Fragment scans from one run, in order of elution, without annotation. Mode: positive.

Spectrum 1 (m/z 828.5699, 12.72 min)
150.091 34,
260.166 30,
284.162 29,
288.160 42,
302.172 51,
328.153 39,
330.172 30,
334.164 100,
335.169 46,
346.172 45,
347.162 37,
373.180 32,
374.163 36,
392.173 31,
544.292 32,
657.421 43,
658.428 72,
659.412 35,
717.442 30,
718.453 93,
719.465 41,
768.539 77,
769.546 74,
770.548 86,
771.553 52,
772.548 39,
826.606 37,
826.653 45

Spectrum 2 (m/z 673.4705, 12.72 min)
54.951 8,
108.079 6,
128.107 9,
146.118 60,
147.120 9,
151.108 7,
229.124 8,
262.259 8,
301.214 6,
446.298 8,
472.373 11,
561.334 13,
575.519 6,
593.414 8,
611.440 17,
612.431 7,
613.441 29,
614.451 22,
615.479 11,
616.472 7,
656.624 8,
669.705 9,
670.502 10,
671.381 7,
671.447 26,
671.486 24,
671.634 6,
673.465 100

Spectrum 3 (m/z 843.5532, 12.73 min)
491.206 4,
503.246 86,
504.247 30,
505.249 6,
521.255 19,
522.258 8,
564.236 3,
565.246 100,
566.247 41,
567.250 8,
843.543 66

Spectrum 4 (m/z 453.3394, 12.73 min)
187.037 48,
188.039 6,
188.105 3,
205.042 7,
375.153 3,
445.241 2,
450.276 2,
451.218 5,
453.335 100

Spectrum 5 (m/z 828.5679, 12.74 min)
260.165 6,
282.147 4,
288.161 4,
295.119 8,
302.171 7,
306.173 6,
316.153 5,
328.158 5,
332.149 6,
334.165 18,
335.170 6,
356.147 5,
374.161 8,
375.158 5,
392.165 5,
544.298 5,
656.415 9,
658.427 5,
716.427 5,
718.443 8,
719.453 9,
720.471 5,
768.538 21,
769.543 7,
770.554 9,
771.551 7,
825.615 4,
828.560 100

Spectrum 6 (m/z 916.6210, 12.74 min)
268.168 7,
303.121 10,
305.109 11,
321.136 18,
326.194 8,
332.183 13,
333.097 8,
333.186 6,
351.109 7,
356.188 6,
360.177 10,
361.190 7,
378.191 13,
379.196 9,
380.206 6,
400.178 7,
418.187 9,
535.284 6,
744.469 11,
796.563 8,
804.472 8,
854.579 8,
856.583 19,
857.599 13,
859.546 6,
913.631 13,
914.597 46,
916.612 100

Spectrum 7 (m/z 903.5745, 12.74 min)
155.093 7,
503.243 8,
504.251 9,
521.254 11,
522.255 9,
537.247 26,
538.261 28,
539.252 14,
565.240 27,
566.248 10,
567.252 11,
581.275 9,
588.241 7,
589.242 8,
606.240 7,
607.253 10,
608.259 8,
609.247 8,
625.264 32,
626.268 17,
627.263 9,
865.524 10,
885.553 13,
899.613 12,
900.590 9,
901.590 10,
901.705 10,
903.565 100

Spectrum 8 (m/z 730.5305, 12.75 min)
189.087 9,
205.084 11,
207.104 9,
215.069 19,
233.079 33,
235.097 13,
237.073 11,
251.091 35,
261.076 28,
279.087 100,
280.090 29,
294.135 25,
297.097 23,
307.155 9,
353.158 11,
391.279 10,
477.316 10,
561.341 14,
618.402 11,
634.440 10,
673.462 28,
674.464 18,
726.484 14,
727.489 26,
727.605 9,
728.498 55,
728.660 9,
730.520 81

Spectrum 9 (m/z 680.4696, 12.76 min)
132.084 3,
146.119 6,
149.042 3,
149.131 3,
152.111 3,
257.224 5,
295.118 5,
326.349 4,
341.019 5,
358.173 2,
359.036 2,
361.252 2,
396.192 28,
397.201 4,
398.193 16,
429.095 3,
439.276 3,
580.549 3,
615.156 3,
662.470 3,
665.654 3,
676.661 3,
677.463 8,
677.527 7,
677.680 3,
678.476 5,
678.669 3,
680.466 100

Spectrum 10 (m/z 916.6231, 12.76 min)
269.076 5,
293.172 9,
305.108 9,
314.174 7,
321.136 9,
332.188 11,
333.114 6,
342.170 5,
351.108 9,
360.179 15,
362.174 6,
377.177 6,
378.190 11,
379.181 5,
396.189 5,
400.188 5,
621.273 6,
623.286 7,
684.442 7,
745.471 5,
806.484 6,
854.582 6,
856.589 13,
857.601 7,
912.712 6,
913.625 10,
914.599 35,
916.614 100

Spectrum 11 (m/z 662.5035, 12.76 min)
111.084 10,
123.110 8,
128.105 6,
158.115 9,
159.074 8,
225.037 6,
308.203 9,
309.275 10,
336.178 7,
337.163 17,
338.166 8,
341.172 14,
376.197 6,
392.219 9,
438.244 9,
495.270 7,
550.375 21,
561.504 8,
562.518 9,
598.458 7,
623.511 8,
625.527 7,
627.431 13,
659.470 24,
659.549 10,
660.465 27,
660.634 10,
662.495 100

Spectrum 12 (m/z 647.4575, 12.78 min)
149.057 1,
190.126 1,
193.049 2,
211.058 3,
229.069 1,
240.139 1,
276.161 1,
286.142 1,
304.153 1,
322.164 1,
335.217 1,
349.128 1,
405.191 1,
406.193 1,
423.197 7,
424.202 3,
461.258 3,
462.256 1,
475.303 1,
479.254 3,
535.325 24,
536.330 8,
537.329 3,
587.429 1,
591.387 2,
592.389 1,
645.494 1,
647.450 100

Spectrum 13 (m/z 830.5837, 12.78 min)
231.096 6,
242.152 6,
249.114 5,
260.167 5,
270.146 6,
277.107 19,
288.161 9,
295.117 14,
302.171 5,
306.168 9,
316.153 7,
332.150 6,
334.166 18,
335.168 5,
352.171 5,
374.159 10,
375.166 5,
656.417 6,
658.427 9,
659.427 6,
710.535 7,
718.453 6,
768.538 13,
769.533 5,
770.552 13,
771.553 12,
828.559 67,
830.575 100

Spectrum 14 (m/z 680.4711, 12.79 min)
146.119 12,
149.043 16,
164.970 8,
221.083 13,
225.039 10,
227.201 8,
236.134 9,
267.997 8,
274.270 8,
299.062 8,
341.015 8,
349.201 10,
355.067 21,
356.063 10,
357.669 8,
359.027 13,
396.194 37,
398.188 9,
399.190 10,
429.093 31,
604.552 8,
677.465 17,
677.549 12,
677.697 10,
678.446 15,
678.487 8,
678.689 12,
680.463 100

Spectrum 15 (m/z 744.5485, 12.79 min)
107.079 6,
118.122 7,
122.101 5,
124.092 5,
128.105 5,
137.107 5,
197.142 6,
205.084 8,
251.089 12,
293.163 5,
306.139 5,
306.177 8,
308.152 4,
367.226 6,
473.327 6,
486.828 7,
520.284 13,
630.393 6,
631.403 13,
632.409 16,
634.423 5,
740.703 4,
741.515 9,
741.561 6,
741.672 4,
742.519 59,
742.687 7,
744.539 100

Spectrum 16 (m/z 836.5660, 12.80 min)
249.111 46,
259.099 21,
277.105 15,
278.106 10,
279.123 12,
295.121 54,
296.124 18,
297.128 13,
337.124 17,
503.243 55,
542.235 19,
557.259 19,
558.248 9,
564.226 10,
565.247 46,
566.256 12,
580.420 12,
601.356 15,
692.551 10,
721.440 10,
773.513 11,
774.539 9,
820.538 17,
822.556 10,
832.591 18,
833.537 100,
834.552 68,
836.562 47

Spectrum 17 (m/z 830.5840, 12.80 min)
249.109 5,
260.165 6,
270.147 6,
277.107 9,
288.160 9,
295.117 13,
296.119 5,
306.170 8,
316.158 9,
332.149 6,
334.167 18,
352.172 8,
374.158 5,
468.292 4,
575.356 4,
656.413 4,
657.420 5,
658.426 12,
659.427 4,
710.528 4,
718.447 6,
719.462 7,
768.534 5,
769.537 6,
770.552 24,
771.556 11,
828.559 35,
830.574 100

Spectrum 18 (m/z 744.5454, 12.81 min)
118.123 8,
122.098 12,
146.117 9,
161.100 8,
205.087 17,
223.101 11,
233.088 8,
251.091 41,
269.100 16,
285.186 5,
352.174 5,
463.227 7,
518.276 6,
519.263 5,
575.353 10,
630.387 13,
631.398 6,
632.411 18,
633.416 8,
635.379 9,
636.384 5,
687.479 16,
688.479 6,
697.450 5,
740.693 5,
741.501 8,
742.522 55,
744.536 100

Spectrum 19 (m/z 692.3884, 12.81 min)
122.098 7,
146.113 6,
174.129 5,
327.129 6,
439.280 6,
486.216 9,
517.251 5,
530.167 4,
545.254 62,
546.256 44,
547.262 12,
559.283 6,
573.250 25,
574.256 6,
605.216 5,
605.275 100,
606.278 39,
607.286 13,
649.474 6,
689.152 5,
689.497 11,
689.558 5,
689.667 6,
690.193 5,
690.514 7,
690.532 6,
690.687 5,
692.389 5

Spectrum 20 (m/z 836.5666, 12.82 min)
146.118 18,
215.101 13,
277.111 47,
295.118 51,
314.130 13,
384.245 14,
426.247 14,
503.242 74,
521.254 32,
537.306 13,
541.227 16,
542.230 39,
543.235 21,
544.221 13,
557.253 21,
565.242 36,
580.421 22,
581.425 14,
593.295 13,
640.442 14,
692.535 15,
774.540 23,
820.528 17,
832.589 33,
833.538 86,
833.577 59,
834.562 100,
836.562 71

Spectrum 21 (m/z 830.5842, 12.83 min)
146.119 4,
242.156 4,
249.108 3,
270.145 3,
277.108 6,
286.148 3,
288.159 6,
295.117 7,
306.170 6,
316.152 5,
328.151 3,
334.166 13,
335.169 5,
352.175 7,
366.226 3,
598.407 4,
658.428 9,
660.435 3,
710.530 4,
716.432 5,
718.451 8,
719.473 8,
720.470 3,
769.536 5,
770.553 22,
771.562 10,
828.556 24,
830.575 100

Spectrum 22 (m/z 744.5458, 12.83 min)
146.117 4,
161.098 6,
187.077 7,
205.087 37,
207.104 4,
223.097 16,
233.081 26,
251.093 100,
252.096 15,
269.103 27,
317.172 7,
463.233 9,
515.335 5,
518.270 5,
523.251 5,
553.361 4,
575.354 20,
576.363 8,
630.398 11,
632.410 6,
633.411 5,
635.378 10,
636.377 5,
684.513 6,
687.480 22,
688.496 11,
742.521 36,
744.537 56

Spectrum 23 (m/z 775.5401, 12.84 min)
122.094 6,
146.117 16,
150.126 7,
301.218 7,
311.295 5,
421.156 5,
532.349 7,
533.276 4,
607.530 7,
631.511 6,
663.398 17,
664.404 9,
667.361 7,
714.495 6,
732.564 5,
772.567 12,
773.407 7,
773.521 9,
773.585 8,
773.763 13,
775.535 100

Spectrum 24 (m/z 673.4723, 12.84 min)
137.139 5,
146.117 9,
284.133 7,
309.208 8,
368.244 5,
415.390 6,
416.387 7,
433.307 9,
571.515 6,
573.505 6,
574.513 6,
611.434 5,
613.435 14,
614.438 13,
615.454 11,
616.484 7,
631.483 5,
670.440 7,
670.510 7,
670.609 9,
670.646 7,
671.445 17,
671.528 9,
671.588 9,
673.466 100

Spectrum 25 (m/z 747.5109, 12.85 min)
161.096 3,
205.087 16,
207.102 2,
223.096 7,
233.082 9,
234.086 2,
251.093 62,
252.096 10,
253.099 2,
269.103 12,
270.106 2,
308.150 2,
317.175 3,
463.234 5,
464.237 2,
554.405 2,
575.358 12,
576.363 3,
635.375 8,
636.381 3,
687.482 15,
688.485 7,
743.528 3,
744.538 12,
745.539 5,
747.504 100

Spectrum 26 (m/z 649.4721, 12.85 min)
149.057 3,
167.072 2,
177.057 2,
185.084 2,
194.049 2,
195.063 6,
196.071 2,
213.077 17,
305.174 3,
311.078 2,
363.180 2,
423.201 8,
424.201 3,
425.214 3,
477.318 8,
478.322 3,
535.326 8,
536.325 3,
537.341 7,
538.348 4,
539.351 3,
589.443 9,
590.450 4,
646.475 3,
646.517 2,
646.625 2,
647.451 50,
649.465 100

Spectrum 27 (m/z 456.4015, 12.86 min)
114.089 5,
123.116 4,
182.190 10,
218.167 6,
239.243 4,
256.261 25,
257.263 7,
298.310 4,
453.247 4,
454.251 3,
456.398 100

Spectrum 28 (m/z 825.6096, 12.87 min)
234.134 21,
243.139 26,
251.090 30,
263.088 33,
288.159 44,
310.141 25,
314.140 28,
332.151 36,
334.165 100,
341.182 23,
352.176 27,
374.158 38,
390.223 21,
464.299 20,
477.324 63,
486.352 41,
503.253 32,
598.397 26,
658.437 24,
659.430 25,
716.437 20,
768.547 29,
770.558 61,
771.542 26,
822.655 28,
822.701 29,
823.553 39,
825.601 75

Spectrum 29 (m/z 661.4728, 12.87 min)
128.108 24,
149.100 28,
155.109 30,
205.084 38,
233.082 19,
251.091 29,
269.103 91,
308.153 36,
342.084 29,
353.227 28,
433.423 27,
477.312 42,
479.217 24,
489.326 70,
490.329 29,
507.323 23,
549.336 36,
550.338 20,
559.494 19,
561.521 38,
599.433 33,
620.500 19,
643.552 24,
657.425 34,
658.483 80,
658.620 19,
659.476 100,
659.575 27

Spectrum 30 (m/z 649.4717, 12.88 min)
149.062 7,
167.073 13,
177.055 9,
195.066 7,
211.061 5,
213.077 31,
214.082 7,
305.173 5,
306.174 4,
311.072 5,
361.203 6,
363.177 4,
365.193 9,
405.187 4,
423.199 18,
424.210 4,
425.217 4,
477.319 18,
478.326 7,
535.323 16,
536.324 10,
537.340 13,
538.345 6,
589.444 16,
590.445 11,
605.463 4,
647.449 83,
649.467 100

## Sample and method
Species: Cyanobacteria
MS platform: maXis
Preparation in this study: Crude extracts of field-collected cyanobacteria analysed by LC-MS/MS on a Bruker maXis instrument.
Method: maXis LC-MS/MS
Material: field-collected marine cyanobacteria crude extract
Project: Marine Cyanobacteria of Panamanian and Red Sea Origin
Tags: cyanobacteria
